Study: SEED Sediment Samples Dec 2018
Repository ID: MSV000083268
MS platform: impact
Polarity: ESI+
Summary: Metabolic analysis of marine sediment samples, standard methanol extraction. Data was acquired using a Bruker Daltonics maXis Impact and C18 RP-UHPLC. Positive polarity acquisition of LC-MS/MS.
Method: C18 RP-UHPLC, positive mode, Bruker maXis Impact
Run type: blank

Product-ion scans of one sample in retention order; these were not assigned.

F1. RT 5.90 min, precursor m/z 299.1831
70.0644   213
88.0765   378
106.0879   185
284.2961   999
285.2936   269
299.1817   702

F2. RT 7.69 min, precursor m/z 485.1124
485.1125   999

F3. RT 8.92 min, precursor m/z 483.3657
184.8899   108
228.2303   44
242.8455   31
481.2733   41
483.3651   999

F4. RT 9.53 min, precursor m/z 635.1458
90.9768   202
158.9636   499
184.8889   63
200.9519   96
218.9221   45
226.8730   81
226.9526   577
227.9557   42
283.2687   44
294.8628   109
294.9407   70
311.2953   143
320.8665   47
362.8513   80
362.9254   84
633.1534   79
633.4598   81
635.1436   999

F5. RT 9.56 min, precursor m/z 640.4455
158.9650   153
184.8893   53
200.9527   443
201.9545   66
216.9240   79
226.9519   124
242.8509   67
252.8711   51
283.2641   239
311.2900   103
312.2988   54
638.1458   47
638.5977   135
640.4458   999

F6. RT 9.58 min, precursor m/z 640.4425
90.9768   65
158.9644   145
200.9514   471
216.9248   87
226.9501   216
252.8731   64
283.2625   179
284.2672   69
310.8363   55
311.2955   258
311.8335   52
312.2958   50
320.8657   45
336.9218   49
436.8801   65
637.1287   58
638.6106   105
640.4435   999

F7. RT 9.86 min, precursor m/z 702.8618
90.9764   49
158.9634   218
174.9472   26
200.9532   66
216.9226   56
226.9511   999
227.9538   21
228.9560   23
234.9052   22
294.8658   27
294.9377   43
362.9251   138
363.9332   28
430.9093   47
498.8256   23
699.5020   27

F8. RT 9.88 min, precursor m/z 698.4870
90.9777   54
158.9641   312
200.9527   131
216.9207   37
218.9197   83
226.9512   999
227.9528   40
294.9388   37
326.8969   35
336.9302   30
362.8544   59
362.9246   168
695.4579   29
698.4897   372

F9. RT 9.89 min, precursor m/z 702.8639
90.9767   84
158.9635   261
174.9522   33
200.9530   152
216.9215   43
226.9520   999
227.9568   46
294.8619   24
294.9428   55
362.8520   32
362.9256   81
370.8953   22
430.9127   57
699.4905   71
699.9861   42

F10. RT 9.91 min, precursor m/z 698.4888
90.9764   84
158.9632   492
174.9549   43
190.9225   52
200.9529   256
216.9214   73
218.9174   80
226.8811   44
226.9513   999
294.8608   54
358.8571   37
362.8561   45
362.9251   112
363.9243   41
698.4849   824

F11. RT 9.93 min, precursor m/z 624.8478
158.9642   39
216.9222   42
226.9503   63
393.9735   31
455.9895   22
475.9946   21
477.9900   29
540.0081   121
558.0165   30
622.0288   999
623.0338   135

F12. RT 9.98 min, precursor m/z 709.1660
90.9778   49
158.9630   131
174.9574   62
200.9515   517
216.9218   77
218.9188   39
226.9539   175
232.9052   55
242.9523   35
300.8982   63
336.9265   149
368.8886   39
404.9114   49
570.3754   45
707.1655   139
707.4600   38
707.5041   39
709.1617   999

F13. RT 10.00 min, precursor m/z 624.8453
158.9638   50
216.9215   50
226.9511   121
393.9746   26
413.9740   21
455.9886   23
477.9922   50
540.0077   130
558.0155   45
622.0283   999
623.0343   150

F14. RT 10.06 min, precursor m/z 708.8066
90.9771   56
158.9625   205
174.9571   62
200.9529   999
216.9234   79
226.9514   303
232.9131   67
234.9094   72
310.8390   52
336.9287   271
368.8854   101
446.8100   50
707.1736   131

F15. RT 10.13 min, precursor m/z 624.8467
90.9759   33
158.9636   91
200.9522   49
216.9225   104
218.9194   43
226.9501   124
393.9697   20
413.9757   24
475.9977   25
477.9895   46
540.0047   99
558.0155   38
622.0279   999
623.0334   155

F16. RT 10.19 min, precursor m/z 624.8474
90.9759   45
158.9636   78
200.9534   32
216.9203   93
226.9509   197
393.9691   22
455.9876   21
475.9894   36
477.9915   44
540.0060   120
558.0208   39
622.0293   999
623.0283   155

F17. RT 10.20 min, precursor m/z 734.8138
90.9772   59
158.9641   303
174.9534   46
190.9223   68
200.9517   315
208.8961   45
216.9207   94
226.9515   999
294.9397   76
326.9013   64
336.9259   56
362.9237   49
394.8954   77
462.8698   59

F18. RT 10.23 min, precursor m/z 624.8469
90.9780   24
158.9639   57
200.9496   24
216.9230   99
218.9214   21
226.9511   154
352.8972   23
455.9818   20
475.9898   33
477.9916   33
540.0046   95
541.0111   24
558.0170   42
622.0280   999
623.0309   164

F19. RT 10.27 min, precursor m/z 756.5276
90.9771   96
158.9634   360
200.9546   111
216.9229   615
218.9219   153
226.9509   999
284.9097   113
336.9281   101
352.8987   255
362.9254   103
378.9094   37
420.8838   122
430.9132   59
488.8733   68
756.5262   511

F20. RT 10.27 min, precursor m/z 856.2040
90.9758   150
158.9639   336
200.9505   347
216.9226   259
226.9498   999
310.9270   425
326.9004   76
352.9010   85
362.9253   129
378.9128   503
379.9211   82
384.8566   112
412.8487   85
446.8997   230
514.8888   247
582.8854   129
853.5978   130
856.2070   751

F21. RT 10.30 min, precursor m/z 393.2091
90.9760   47
158.9647   128
391.1943   71
393.2090   999

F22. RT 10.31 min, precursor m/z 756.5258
90.9756   95
158.9633   226
174.9526   49
200.9517   232
216.9221   752
218.9196   170
226.9503   999
227.9525   47
294.9409   62
300.8979   48
336.9232   57
352.8029   52
352.8961   342
362.9260   74
394.8936   69
420.8926   188
430.9146   48
756.5319   580

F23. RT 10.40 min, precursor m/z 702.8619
90.9769   84
158.9636   299
200.9516   98
216.9209   40
226.9511   999
227.9551   29
294.9371   59
336.9264   25
362.9248   116
430.9126   57

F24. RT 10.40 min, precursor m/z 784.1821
90.9758   86
158.9641   314
174.9537   162
200.9535   198
216.9212   490
218.9186   142
226.9522   537
310.9326   279
336.9319   110
352.8979   130
378.9120   170
410.8533   100
446.8993   204
514.8929   81
781.1857   89
781.5147   107
782.1879   74
784.1823   999

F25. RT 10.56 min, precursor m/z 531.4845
90.9764   145
158.9632   245
190.9236   50
192.9203   20
200.9521   233
226.9505   90
258.9155   18
531.4849   999

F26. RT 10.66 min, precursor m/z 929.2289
90.9772   76
158.9657   112
200.9521   125
216.9218   119
218.9201   35
226.9512   458
227.9556   30
326.9065   34
352.8982   85
362.9252   66
384.8559   41
394.8881   40
420.8818   86
430.9116   46
472.9030   39
488.8835   38
556.8586   29
929.2270   999

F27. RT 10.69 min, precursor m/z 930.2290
90.9765   88
158.9629   425
200.9505   131
216.9225   301
226.9510   999
294.9400   79
336.9255   148
352.8957   207
354.8959   87
362.9288   213
386.8531   69
420.8823   205
430.9182   99
462.8752   106
488.8701   162
556.8672   85
558.8561   78
930.2291   487

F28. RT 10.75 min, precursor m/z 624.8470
80.9476   28
90.9756   52
158.9630   220
200.9528   31
216.9218   297
218.9206   105
226.9508   349
331.9572   27
352.8971   38
393.9713   32
455.9843   25
475.9974   32
477.9910   39
540.0060   115
558.0089   34
622.0275   999
623.0309   205

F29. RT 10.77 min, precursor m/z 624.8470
90.9753   78
125.9907   27
158.9631   187
200.9507   39
216.9223   218
218.9203   74
226.9503   362
227.9553   24
352.9024   29
393.9682   31
413.9717   30
455.9843   27
475.9965   24
477.9923   35
540.0060   116
621.9216   21
622.0287   999
623.0316   143

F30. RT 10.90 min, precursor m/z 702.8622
90.9763   107
158.9640   250
200.9507   33
216.9210   28
226.9511   999
227.9540   55
294.9402   61
362.9253   118
430.9160   35

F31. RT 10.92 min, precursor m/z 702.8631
90.9773   58
158.9631   241
200.9520   78
216.9214   49
226.9516   999
227.9549   35
294.9377   53
362.9274   118
430.9153   47

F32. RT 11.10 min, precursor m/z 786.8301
90.9760   100
158.9632   404
174.9537   77
200.9510   279
216.9230   90
218.9201   180
226.9517   999
243.9406   147
310.9247   97
336.9241   122
352.8956   84
362.9286   138
378.9133   160
420.8827   127
430.9164   80
446.9106   87
783.1701   76
784.1798   76

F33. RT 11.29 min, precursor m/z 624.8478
90.9753   70
158.9647   225
200.9534   35
216.9223   330
218.9208   114
226.9511   483
352.9011   55
362.9231   28
393.9672   23
420.8810   26
455.9926   35
475.9918   28
477.9831   25
540.0085   71
541.0072   22
558.0193   28
622.0289   999
623.0328   154

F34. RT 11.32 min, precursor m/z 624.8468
80.9478   24
90.9771   76
158.9635   241
200.9512   39
216.9223   296
218.9195   85
226.9507   429
336.9289   26
352.8971   50
393.9717   20
475.9874   23
477.9949   37
540.0093   102
558.0195   50
622.0296   999
623.0298   157

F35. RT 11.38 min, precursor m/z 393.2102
90.9773   124
158.9628   109
278.9496   44
391.1960   36
393.2104   999

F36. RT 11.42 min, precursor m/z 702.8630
90.9765   78
158.9632   289
226.9514   999
227.9550   57
294.9398   83
362.9261   178
430.9150   76

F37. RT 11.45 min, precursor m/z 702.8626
90.9768   67
158.9633   271
226.9512   999
227.9544   30
294.9374   59
362.9245   135
430.9124   34

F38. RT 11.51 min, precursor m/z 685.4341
80.9483   29
90.9772   31
158.9648   140
200.9527   89
206.8894   30
216.9229   282
218.9194   92
226.9514   245
284.9113   32
336.9282   61
352.8983   34
685.4373   999

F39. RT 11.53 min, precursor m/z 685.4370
90.9774   21
158.9633   130
200.9523   50
208.8893   22
216.9227   241
218.9208   108
226.9509   297
227.9529   25
342.8694   35
352.8899   30
412.8526   22
682.5742   25
685.4362   999

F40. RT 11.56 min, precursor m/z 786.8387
90.9760   91
158.9635   174
174.9529   70
200.9497   161
216.9231   195
218.9173   59
226.9509   999
227.9544   67
242.9407   63
243.9428   80
310.9263   75
336.9285   59
352.8990   57
354.8936   54
362.9250   192
378.9143   75
430.9143   84
784.1877   57

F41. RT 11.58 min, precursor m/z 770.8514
90.9768   40
158.9640   197
216.9234   27
226.9512   999
227.9544   43
294.9374   78
362.9264   220
430.9138   108

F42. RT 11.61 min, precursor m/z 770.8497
90.9758   41
158.9633   195
226.9514   999
227.9552   32
294.9397   60
362.9270   204
430.9160   110
498.8974   20

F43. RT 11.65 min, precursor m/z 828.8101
90.9757   63
158.9642   233
200.9541   55
216.9229   399
218.9183   156
226.9506   999
227.9547   44
284.9068   39
294.9352   48
336.9233   55
352.8986   338
354.8982   80
362.9241   174
420.8828   257
422.8806   82
430.9117   121
488.8705   118
556.8626   69

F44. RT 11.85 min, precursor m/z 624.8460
80.9482   27
90.9769   78
158.9644   248
200.9542   50
216.9213   293
218.9185   95
226.9509   445
284.9063   21
331.9519   23
352.8969   45
393.9722   42
455.9879   21
477.9902   39
540.0074   102
558.0268   24
622.0284   999
623.0307   172

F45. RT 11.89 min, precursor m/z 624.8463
90.9767   86
158.9632   186
200.9500   28
216.9229   300
218.9201   92
226.9514   429
352.8951   42
393.9706   24
413.9783   21
420.8863   20
475.9905   25
477.9853   29
540.0062   101
558.0084   41
622.0295   999
623.0295   130

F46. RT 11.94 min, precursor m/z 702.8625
90.9762   60
158.9633   228
226.9512   999
227.9552   44
294.9387   60
362.9264   143
430.9142   45

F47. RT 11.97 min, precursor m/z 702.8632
90.9769   88
158.9638   268
200.9523   21
226.9514   999
227.9555   37
228.9588   25
294.9389   67
362.9265   144
430.9139   63

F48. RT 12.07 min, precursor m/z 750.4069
158.9638   20
216.9227   41
226.9518   57
693.3522   22
709.3806   999
710.3841   506
711.3794   557
712.3817   193
713.3867   27

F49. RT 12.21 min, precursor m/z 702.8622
90.9759   91
158.9635   249
200.9527   31
226.9512   999
227.9539   42
294.9390   53
362.9264   150
430.9105   63
